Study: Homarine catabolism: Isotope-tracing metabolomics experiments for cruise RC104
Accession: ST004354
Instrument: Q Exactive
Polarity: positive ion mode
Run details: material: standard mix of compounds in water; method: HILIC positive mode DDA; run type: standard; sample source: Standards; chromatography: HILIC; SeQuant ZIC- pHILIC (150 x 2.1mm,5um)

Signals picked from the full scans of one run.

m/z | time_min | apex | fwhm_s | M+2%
327.9437 | 23.97 | 9.2e3 | 12 | -
242.9104 | 23.97 | 8.9e3 | 19 | -
303.9588 | 23.97 | 8.2e3 | 27 | -
74.9760 | 23.97 | 7.8e3 | 20 | -
213.9258 | 23.99 | 2.4e4 | 11 | -
233.1219 | 23.99 | 8.9e3 | 13 | -
227.9372 | 23.99 | 7.4e3 | 19 | -
98.9905 | 24.01 | 1.8e4 | 17 | -
299.9431 | 24.01 | 9.2e3 | 15 | -
142.0479 | 24.03 | 1.2e4 | 12 | -
134.9635 | 24.03 | 8.6e3 | 10 | -
214.9361 | 24.05 | 1.2e4 | 36 | -
232.1158 | 24.05 | 1.1e4 | 29 | -
168.1230 | 24.05 | 7.1e3 | 21 | -
358.8799 | 24.05 | 6.7e3 | 20 | -
105.0450 | 24.08 | 2.6e4 | 5 | -
156.9454 | 24.08 | 1.4e4 | 51 | -
238.9508 | 24.08 | 1.0e4 | 43 | -
197.9723 | 24.08 | 9.4e3 | 5 | -
115.9643 | 24.08 | 7.0e3 | 12 | -
123.0553 | 24.10 | 1.1e4 | 34 | -
170.0964 | 24.10 | 1.0e4 | 9 | -
236.8935 | 24.10 | 9.8e3 | 15 | -
252.9307 | 24.10 | 9.5e3 | 47 | -
129.0911 | 24.10 | 8.9e3 | 16 | -
259.9628 | 24.10 | 7.7e3 | 16 | -
81.5212 | 24.12 | 9.2e3 | 14 | -
237.9541 | 24.12 | 7.8e3 | 13 | -
311.9663 | 24.14 | 9.8e3 | 5 | -
282.9317 | 24.14 | 9.6e3 | 17 | -
100.0874 | 24.14 | 9.2e3 | 7 | -
180.9603 | 24.14 | 8.9e3 | 11 | -
129.0659 | 24.16 | 1.2e4 | 9 | -
148.9436 | 24.16 | 9.7e3 | 9 | -
214.9713 | 24.16 | 9.0e3 | 12 | -
156.9827 | 24.19 | 1.7e4 | 44 | -
136.9463 | 24.19 | 1.4e4 | 70 | -
89.0603 | 24.19 | 7.9e3 | 9 | -
307.9562 | 24.21 | 1.2e4 | 15 | -
111.1171 | 24.21 | 1.1e4 | 22 | -
220.9899 | 24.21 | 8.0e3 | 21 | -
232.1130 | 24.23 | 1.9e4 | 64 | -
71.0298 | 24.23 | 1.4e4 | 31 | -
88.0235 | 24.23 | 1.3e4 | 9 | -
192.9577 | 24.23 | 1.0e4 | 20 | -
141.0910 | 24.23 | 9.3e3 | 8 | -
197.9720 | 24.23 | 8.2e3 | 7 | -
112.0890 | 24.25 | 1.2e4 | 31 | -
186.1853 | 24.25 | 8.8e3 | 21 | -
260.9084 | 24.25 | 8.5e3 | 24 | -
105.0449 | 24.27 | 2.4e4 | 13 | -
142.0477 | 24.27 | 1.2e4 | 12 | -
88.0234 | 24.27 | 1.2e4 | 8 | -
165.0637 | 24.27 | 1.1e4 | 5 | -
142.1227 | 24.27 | 9.7e3 | 13 | -
125.9863 | 24.27 | 9.3e3 | 43 | -
389.9054 | 24.27 | 8.2e3 | 17 | -
142.0054 | 24.29 | 3.0e4 | 13 | -
77.0392 | 24.29 | 2.6e4 | 6 | -
125.0710 | 24.29 | 2.3e4 | 46 | -
130.0612 | 24.29 | 1.0e4 | 25 | -
180.9397 | 24.29 | 9.8e3 | 10 | -
217.0073 | 24.29 | 8.2e3 | 8 | -
152.1281 | 24.32 | 1.3e4 | 56 | -
196.9669 | 24.32 | 1.1e4 | 65 | -
164.1434 | 24.32 | 1.1e4 | 9 | -
143.1066 | 24.32 | 7.7e3 | 8 | -
152.9651 | 24.34 | 1.0e4 | 15 | -
298.9211 | 24.34 | 9.7e3 | 23 | -
276.8859 | 24.34 | 8.0e3 | 15 | -
105.0449 | 24.41 | 3.0e4 | 11 | -
98.9906 | 24.41 | 1.8e4 | 28 | -
100.0873 | 24.41 | 1.2e4 | 14 | -
153.0910 | 24.41 | 1.1e4 | 28 | -
134.9635 | 24.41 | 9.7e3 | 15 | -
72.0451 | 24.41 | 8.2e3 | 18 | -
77.0392 | 24.43 | 3.5e4 | 8 | -
194.9403 | 24.43 | 1.3e4 | 65 | -
218.8954 | 24.43 | 1.2e4 | 51 | -
168.1230 | 24.43 | 1.1e4 | 12 | -
73.0655 | 24.43 | 7.9e3 | 14 | -
201.9937 | 24.45 | 1.1e4 | 16 | -
74.9760 | 24.45 | 1.0e4 | 16 | -
199.9629 | 24.45 | 1.0e4 | 14 | -
142.0478 | 24.48 | 1.5e4 | 11 | -
302.8688 | 24.48 | 1.4e4 | 48 | -
290.9218 | 24.48 | 1.1e4 | 13 | -
261.9128 | 24.48 | 7.3e3 | 10 | -
286.9244 | 24.50 | 1.5e4 | 34 | -
368.8967 | 24.50 | 1.3e4 | 42 | -
145.0608 | 24.50 | 1.1e4 | 42 | -
242.9104 | 24.50 | 8.5e3 | 23 | -
282.9317 | 24.50 | 8.3e3 | 7 | -
388.8957 | 24.52 | 1.5e4 | 26 | -
184.9613 | 24.52 | 1.5e4 | 67 | -
376.8779 | 24.52 | 1.4e4 | 21 | -
220.9439 | 24.52 | 1.4e4 | 32 | -
338.9017 | 24.52 | 1.0e4 | 17 | -
111.1171 | 24.52 | 9.6e3 | 17 | -
85.0402 | 24.52 | 8.2e3 | 8 | -
145.9343 | 24.52 | 8.0e3 | 8 | -
187.9449 | 24.55 | 3.3e4 | 27 | -
228.1052 | 24.55 | 1.4e4 | 84 | -
149.1173 | 24.55 | 1.3e4 | 12 | -
106.9719 | 24.55 | 1.3e4 | 23 | -
304.9018 | 24.55 | 1.2e4 | 37 | -
142.0611 | 24.55 | 1.1e4 | 29 | -
241.1545 | 24.55 | 1.1e4 | 8 | -
81.5211 | 24.55 | 9.9e3 | 19 | -
141.0770 | 24.55 | 9.8e3 | 31 | -
141.0910 | 24.55 | 7.5e3 | 15 | -
74.0635 | 24.55 | 7.0e3 | 9 | -
350.8986 | 24.57 | 2.5e4 | 25 | -
88.0236 | 24.57 | 2.0e4 | 17 | -
304.9262 | 24.57 | 1.9e4 | 13 | -
392.8552 | 24.57 | 1.5e4 | 24 | -
165.0639 | 24.57 | 1.3e4 | 21 | -
458.8272 | 24.57 | 1.1e4 | 16 | -
105.0449 | 24.59 | 2.6e4 | 12 | -
274.9101 | 24.59 | 1.7e4 | 12 | -
308.8858 | 24.59 | 1.5e4 | 19 | -
159.1492 | 24.59 | 1.1e4 | 8 | -
151.0967 | 24.59 | 1.0e4 | 40 | -
92.0433 | 24.59 | 1.0e4 | 13 | -
294.9057 | 24.59 | 1.0e4 | 15 | -
215.1640 | 24.59 | 9.9e3 | 23 | -
240.9187 | 24.59 | 9.8e3 | 11 | -
266.9422 | 24.59 | 9.4e3 | 21 | -
153.0770 | 24.59 | 9.1e3 | 12 | -
60.0815 | 24.59 | 8.4e3 | 9 | -
158.0924 | 24.59 | 7.6e3 | 9 | -
197.9720 | 24.59 | 6.8e3 | 19 | -
484.8955 | 24.61 | 2.8e4 | 20 | -
236.0712 | 24.61 | 2.6e4 | 28 | -
310.9061 | 24.61 | 1.5e4 | 23 | -
398.8726 | 24.61 | 1.4e4 | 11 | -
296.9180 | 24.61 | 1.2e4 | 18 | -
187.9780 | 24.61 | 1.1e4 | 17 | -
82.0269 | 24.61 | 1.1e4 | 24 | -
133.0608 | 24.61 | 8.4e3 | 29 | -
160.0160 | 24.61 | 8.3e3 | 17 | -
252.9157 | 24.63 | 3.5e4 | 21 | -
358.8800 | 24.63 | 2.7e4 | 20 | -
328.9042 | 24.63 | 1.3e4 | 33 | -
123.0098 | 24.63 | 1.2e4 | 37 | -
114.9681 | 24.63 | 8.4e3 | 18 | -
374.8574 | 24.63 | 7.5e3 | 9 | -
104.0903 | 24.65 | 1.1e4 | 17 | -
101.0795 | 24.65 | 1.0e4 | 15 | -
128.1071 | 24.65 | 8.4e3 | 9 | -
326.8839 | 24.67 | 3.1e4 | 21 | -
98.9907 | 24.67 | 2.0e4 | 16 | -
416.8703 | 24.67 | 1.6e4 | 19 | -
264.9093 | 24.67 | 1.3e4 | 43 | -
70.0407 | 24.67 | 1.0e4 | 9 | -
125.0710 | 24.70 | 2.8e4 | 11 | -
200.9507 | 24.70 | 1.5e4 | 38 | -
165.0121 | 24.70 | 1.3e4 | 23 | -
129.1024 | 24.70 | 1.3e4 | 21 | -
88.0235 | 24.70 | 1.2e4 | 6 | -
68.0502 | 24.70 | 1.0e4 | 17 | -
138.1026 | 24.70 | 8.7e3 | 9 | -
221.9866 | 24.70 | 8.4e3 | 8 | -
168.1230 | 24.70 | 8.3e3 | 12 | -
117.1389 | 24.72 | 1.4e4 | 24 | -
89.0602 | 24.72 | 1.1e4 | 29 | -
62.0494 | 24.72 | 1.0e4 | 15 | -
220.9899 | 24.72 | 9.7e3 | 12 | -
338.9018 | 24.72 | 9.2e3 | 15 | -
110.0604 | 24.74 | 1.2e4 | 18 | -
155.1066 | 24.74 | 1.1e4 | 53 | -
237.9540 | 24.74 | 1.0e4 | 13 | -
184.0750 | 24.74 | 9.4e3 | 23 | -
142.0038 | 24.77 | 2.9e4 | 20 | -
214.1474 | 24.77 | 1.2e4 | 67 | -
135.0765 | 24.77 | 1.0e4 | 11 | -
268.9309 | 24.79 | 7.5e3 | 8 | -
88.0235 | 24.80 | 1.5e4 | 8 | -
213.9243 | 24.83 | 3.4e4 | 8 | -
214.2533 | 24.83 | 3.4e4 | 9 | -
128.1183 | 24.83 | 2.5e4 | 45 | -
123.1121 | 24.83 | 1.4e4 | 31 | -
327.9437 | 24.83 | 9.9e3 | 12 | -
311.9662 | 24.83 | 9.7e3 | 8 | -
218.8954 | 24.83 | 8.0e3 | 15 | -
130.0612 | 24.83 | 7.8e3 | 18 | -
201.9936 | 24.85 | 8.9e3 | 9 | -
115.9643 | 24.88 | 1.6e4 | 13 | -
217.1069 | 24.88 | 1.4e4 | 61 | -
